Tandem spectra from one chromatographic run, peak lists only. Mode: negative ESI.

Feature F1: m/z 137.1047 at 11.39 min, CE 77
**Moderate [8 to 33%]** 105.8642
**Major [over 33%]** 99.9262 137.1051

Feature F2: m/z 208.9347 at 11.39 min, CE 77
**Major [over 33%]** 70.8892 77.8496 110.2391 142.5198 150.3437

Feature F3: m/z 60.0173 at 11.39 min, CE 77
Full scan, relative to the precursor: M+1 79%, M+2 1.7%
**Major [over 33%]** 60.0173

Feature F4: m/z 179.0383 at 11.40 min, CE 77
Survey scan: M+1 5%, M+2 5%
**Major [over 33%]** 42.3440 46.7510 84.4902 93.5559 106.9051

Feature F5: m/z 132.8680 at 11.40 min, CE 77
**Moderate [8 to 33%]** 50.0773 71.0142 115.0040
**Major [over 33%]** 132.8683

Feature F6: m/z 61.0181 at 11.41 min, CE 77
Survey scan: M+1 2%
**Major [over 33%]** 61.0181

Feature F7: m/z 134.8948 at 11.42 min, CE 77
**Moderate [8 to 33%]** 99.9259
**Major [over 33%]** 134.8949

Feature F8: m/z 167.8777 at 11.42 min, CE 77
**Major [over 33%]** 43.4480 48.4219 100.0408 167.8783

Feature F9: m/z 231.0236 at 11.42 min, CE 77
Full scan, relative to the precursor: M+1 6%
**Moderate [8 to 33%]** 120.0043
**Major [over 33%]** 61.9885 102.0560 146.0462

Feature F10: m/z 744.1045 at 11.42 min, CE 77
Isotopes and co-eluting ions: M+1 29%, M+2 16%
**Minor [up to 8%]** 122.8633
**Moderate [8 to 33%]** 134.0473 211.0030 312.9524 448.0039 489.2128 490.0133
**Major [over 33%]** 78.9591

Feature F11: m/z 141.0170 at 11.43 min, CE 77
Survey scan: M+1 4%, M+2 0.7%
**Major [over 33%]** 59.0139

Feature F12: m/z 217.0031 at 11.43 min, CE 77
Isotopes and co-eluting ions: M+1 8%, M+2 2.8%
**Minor [up to 8%]** 66.9804
**Moderate [8 to 33%]** 174.9928 217.0037
**Major [over 33%]** 59.0139

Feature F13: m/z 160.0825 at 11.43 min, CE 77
**Moderate [8 to 33%]** 70.0407 84.0515 117.9296 143.0561
**Major [over 33%]** 98.0627 160.0822

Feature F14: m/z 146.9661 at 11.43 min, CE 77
**Minor [up to 8%]** 45.9937
**Moderate [8 to 33%]** 102.0565
**Major [over 33%]** 61.9886 103.0597 129.0391

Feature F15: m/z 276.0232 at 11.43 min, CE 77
**Moderate [8 to 33%]** 94.6881 95.1396 126.5401
**Major [over 33%]** 91.8411 168.9940 171.0095 185.0248

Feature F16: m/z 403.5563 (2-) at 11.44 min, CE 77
**Minor [up to 8%]** 107.0366 174.9814 208.0407 346.0571 399.0998 419.0449 686.1393
**Moderate [8 to 33%]** 96.9699 158.9253 211.0014 272.9574 339.0790 357.0898 381.0904 408.0148 461.0545 728.1616
**Major [over 33%]** 134.0474

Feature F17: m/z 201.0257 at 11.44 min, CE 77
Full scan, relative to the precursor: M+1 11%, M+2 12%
**Minor [up to 8%]** 54.8937 119.9602 194.7847
**Major [over 33%]** 59.0139

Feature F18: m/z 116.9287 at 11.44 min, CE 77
**Moderate [8 to 33%]** 73.0296
**Major [over 33%]** 99.9259 116.9288

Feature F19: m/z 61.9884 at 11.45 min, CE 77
**Minor [up to 8%]** 45.9935
**Major [over 33%]** 61.9884

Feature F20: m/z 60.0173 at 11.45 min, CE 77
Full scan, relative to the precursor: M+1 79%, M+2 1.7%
**Major [over 33%]** 60.0173

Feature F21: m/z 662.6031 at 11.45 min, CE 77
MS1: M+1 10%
**Minor [up to 8%]** 96.9697 174.9806 346.0548 426.0218
**Moderate [8 to 33%]** 134.0473 158.9255 272.9571 328.0453 408.0124 540.0546
**Major [over 33%]** 78.9591

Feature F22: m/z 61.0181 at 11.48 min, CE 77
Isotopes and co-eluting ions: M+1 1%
**Major [over 33%]** 61.0181

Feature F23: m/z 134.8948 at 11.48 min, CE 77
**Minor [up to 8%]** 89.1271
**Moderate [8 to 33%]** 99.9259
**Major [over 33%]** 134.8948

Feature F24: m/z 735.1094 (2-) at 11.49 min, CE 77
**Major [over 33%]** 158.9257 169.8922 175.6168 408.0171 441.6500

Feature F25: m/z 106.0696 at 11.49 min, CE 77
**Minor [up to 8%]** 49.0791 57.9020 58.0061
**Major [over 33%]** 106.0696

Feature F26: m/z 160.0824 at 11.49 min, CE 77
**Moderate [8 to 33%]** 59.0342 74.0159 117.9294 132.1437 145.9305
**Major [over 33%]** 98.0629 143.0565 160.0828

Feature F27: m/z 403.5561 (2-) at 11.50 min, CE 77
**Minor [up to 8%]** 107.0366 174.9805 315.0229 399.0996 419.0461
**Moderate [8 to 33%]** 96.9696 158.9255 211.0016 272.9569 339.0783 346.0539 357.0895 381.0892 408.0128 461.0563 686.1349 728.1477
**Major [over 33%]** 134.0473

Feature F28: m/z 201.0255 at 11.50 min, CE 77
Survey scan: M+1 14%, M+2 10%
**Minor [up to 8%]** 49.9609 73.0816 156.9967
**Major [over 33%]** 59.0139

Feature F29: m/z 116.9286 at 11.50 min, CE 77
**Minor [up to 8%]** 99.0094
**Major [over 33%]** 73.0296 99.9259 116.9288

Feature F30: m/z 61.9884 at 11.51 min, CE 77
**Minor [up to 8%]** 45.9935
**Major [over 33%]** 61.9885

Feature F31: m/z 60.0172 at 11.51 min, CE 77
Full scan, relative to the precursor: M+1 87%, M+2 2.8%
**Major [over 33%]** 60.0173

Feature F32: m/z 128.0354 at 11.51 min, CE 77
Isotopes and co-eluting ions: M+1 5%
**Minor [up to 8%]** 82.0302
**Major [over 33%]** 128.0355

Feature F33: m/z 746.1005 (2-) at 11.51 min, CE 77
**Major [over 33%]** 254.5986 304.2688 377.2656 408.0104 469.6751 737.5740

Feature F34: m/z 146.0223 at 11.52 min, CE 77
**Major [over 33%]** 102.0562 128.0355

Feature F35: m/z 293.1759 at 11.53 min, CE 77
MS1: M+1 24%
**Moderate [8 to 33%]** 141.0546 184.9839 254.1427
**Major [over 33%]** 220.1472 221.1541 236.1057

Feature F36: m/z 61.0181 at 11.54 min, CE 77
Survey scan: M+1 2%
**Major [over 33%]** 61.0182

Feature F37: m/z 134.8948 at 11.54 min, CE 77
**Minor [up to 8%]** 87.9327 90.0474 91.0506
**Moderate [8 to 33%]** 99.9259
**Major [over 33%]** 134.8949

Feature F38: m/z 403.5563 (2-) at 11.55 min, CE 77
**Minor [up to 8%]** 107.0366 174.9807 254.9467 346.0561 399.1018 419.0466 686.1312
**Moderate [8 to 33%]** 96.9696 158.9255 211.0022 272.9582 339.0803 357.0892 381.0894 408.0110 461.0570 728.1547
**Major [over 33%]** 134.0474

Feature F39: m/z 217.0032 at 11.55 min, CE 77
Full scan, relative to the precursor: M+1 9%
**Minor [up to 8%]** 67.7402 74.7582 122.2246
**Moderate [8 to 33%]** 174.9930 217.0043
**Major [over 33%]** 59.0139

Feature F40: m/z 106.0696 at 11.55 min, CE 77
**Minor [up to 8%]** 64.7748 65.0147 91.5044 100.5387
**Major [over 33%]** 106.0696

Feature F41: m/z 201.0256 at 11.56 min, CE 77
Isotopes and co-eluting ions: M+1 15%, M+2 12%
**Minor [up to 8%]** 46.8784 55.5320 83.4866 120.1670 157.0367 201.0257
**Major [over 33%]** 59.0139

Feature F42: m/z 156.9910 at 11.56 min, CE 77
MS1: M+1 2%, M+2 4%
**Minor [up to 8%]** 58.7790 61.6253 65.1154 67.2407 95.3313
**Major [over 33%]** 59.0139

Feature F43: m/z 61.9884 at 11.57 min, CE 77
**Minor [up to 8%]** 45.9935
**Major [over 33%]** 61.9884

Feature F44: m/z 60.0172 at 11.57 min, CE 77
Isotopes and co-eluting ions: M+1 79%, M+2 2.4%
**Major [over 33%]** 60.0173

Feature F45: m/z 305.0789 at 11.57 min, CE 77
**Minor [up to 8%]** 99.9258 126.1190 128.0363
**Moderate [8 to 33%]** 91.0502 119.0173 146.0460 162.9166
**Major [over 33%]** 136.0437

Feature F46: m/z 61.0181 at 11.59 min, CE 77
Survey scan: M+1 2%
**Major [over 33%]** 61.0182

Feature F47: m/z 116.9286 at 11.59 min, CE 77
**Minor [up to 8%]** 74.8933
**Moderate [8 to 33%]** 73.0295
**Major [over 33%]** 99.9258 116.9287

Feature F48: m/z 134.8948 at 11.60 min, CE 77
**Minor [up to 8%]** 73.0205 90.0471 91.0507 118.0136
**Moderate [8 to 33%]** 99.9259
**Major [over 33%]** 134.8949

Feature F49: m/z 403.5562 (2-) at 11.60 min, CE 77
**Moderate [8 to 33%]** 96.9692 142.0959 158.9269 211.0042 246.1234 278.0132 624.7354
**Major [over 33%]** 134.0472

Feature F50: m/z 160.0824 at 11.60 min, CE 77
**Moderate [8 to 33%]** 145.0252
**Major [over 33%]** 98.0631 143.0559 160.0832

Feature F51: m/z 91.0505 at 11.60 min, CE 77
**Minor [up to 8%]** 41.9232 50.0037
**Major [over 33%]** 91.0505

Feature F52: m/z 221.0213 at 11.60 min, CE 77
**Minor [up to 8%]** 118.0331 135.9871
**Moderate [8 to 33%]** 61.9886 119.0176
**Major [over 33%]** 91.0506 136.0439

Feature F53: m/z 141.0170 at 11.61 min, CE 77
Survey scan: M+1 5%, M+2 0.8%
**Major [over 33%]** 59.0139

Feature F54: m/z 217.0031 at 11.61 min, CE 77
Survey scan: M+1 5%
**Minor [up to 8%]** 90.3146 107.6116 217.0030
**Moderate [8 to 33%]** 174.9927
**Major [over 33%]** 59.0139

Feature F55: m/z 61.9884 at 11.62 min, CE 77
**Minor [up to 8%]** 45.9935
**Major [over 33%]** 61.9885

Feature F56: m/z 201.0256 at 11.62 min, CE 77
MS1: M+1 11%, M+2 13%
**Minor [up to 8%]** 95.0009 201.0264
**Moderate [8 to 33%]** 157.0361
**Major [over 33%]** 59.0139

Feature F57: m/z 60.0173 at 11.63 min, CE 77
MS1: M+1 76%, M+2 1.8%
**Major [over 33%]** 60.0173

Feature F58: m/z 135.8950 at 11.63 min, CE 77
**Minor [up to 8%]** 118.0334 135.8952
**Moderate [8 to 33%]** 74.0240 119.0173
**Major [over 33%]** 91.0506

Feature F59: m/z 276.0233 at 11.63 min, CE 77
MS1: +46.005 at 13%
**Major [over 33%]** 88.1217 107.8784 110.0882 115.1164 168.9936 171.0096 231.0326

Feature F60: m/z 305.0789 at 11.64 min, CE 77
**Moderate [8 to 33%]** 59.4303 62.3700 95.6071 97.5920 104.8245 119.0176 149.9684 160.6588
**Major [over 33%]** 136.0439

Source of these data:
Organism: Escherichia coli
Mass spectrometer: Thermo Orbitrap Exploris 240
Time: 2 h
Material: bacterial cell pellet
Dose: 4x MIC
Strain: clinical isolate
Data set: Evaluation of in vitro pharmacodynamic drug interactions of ceftazidime-avibactam with tigecycline in ESBL- (extended spectrum beta-lactamase) and carbapenemase producing Escherichia coli
Repository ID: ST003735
